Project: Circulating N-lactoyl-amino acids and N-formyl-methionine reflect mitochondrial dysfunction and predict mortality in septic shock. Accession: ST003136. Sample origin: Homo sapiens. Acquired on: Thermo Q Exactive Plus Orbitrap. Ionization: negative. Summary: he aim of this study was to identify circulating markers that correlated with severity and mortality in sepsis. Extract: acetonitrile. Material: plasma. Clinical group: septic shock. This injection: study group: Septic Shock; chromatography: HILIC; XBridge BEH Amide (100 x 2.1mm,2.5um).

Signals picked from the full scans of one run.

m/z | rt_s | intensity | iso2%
161.059 | 271 | 8.5e4 | -
308.104 | 271 | 8.4e4 | -
201.113 | 271 | 8.2e4 | -
280.104 | 271 | 7.5e4 | -
302.055 | 271 | 7.4e4 | -
137.036 | 272 | 1.2e6 | -
82.954 | 272 | 6.2e5 | -
282.005 | 272 | 5.8e5 | -
73.030 | 272 | 5.0e5 | -
102.056 | 272 | 4.7e5 | -
283.078 | 272 | 4.2e5 | -
310.119 | 272 | 4.2e5 | -
116.929 | 272 | 3.8e5 | -
93.046 | 272 | 3.1e5 | -
257.140 | 272 | 3.1e5 | -
100.077 | 272 | 2.8e5 | -
215.129 | 272 | 2.8e5 | -
204.088 | 272 | 2.7e5 | -
124.002 | 272 | 2.5e5 | -
165.077 | 272 | 2.5e5 | -
84.951 | 272 | 2.2e5 | -
220.083 | 272 | 2.2e5 | -
211.098 | 272 | 2.1e5 | -
126.056 | 272 | 1.8e5 | -
134.895 | 272 | 1.8e5 | -
248.082 | 272 | 1.6e5 | -
269.103 | 272 | 1.4e5 | -
262.019 | 272 | 1.3e5 | -
243.099 | 272 | 1.3e5 | -
234.044 | 272 | 1.1e5 | -
116.972 | 272 | 9.6e4 | -
306.101 | 272 | 9.5e4 | -
556.148 | 272 | 9.2e4 | -
191.093 | 272 | 8.4e4 | -
149.041 | 272 | 8.3e4 | -
223.020 | 272 | 7.6e4 | -
199.018 | 273 | 1.1e6 | -
150.039 | 273 | 1.0e6 | -
300.112 | 273 | 9.5e5 | -
235.063 | 273 | 9.1e5 | -
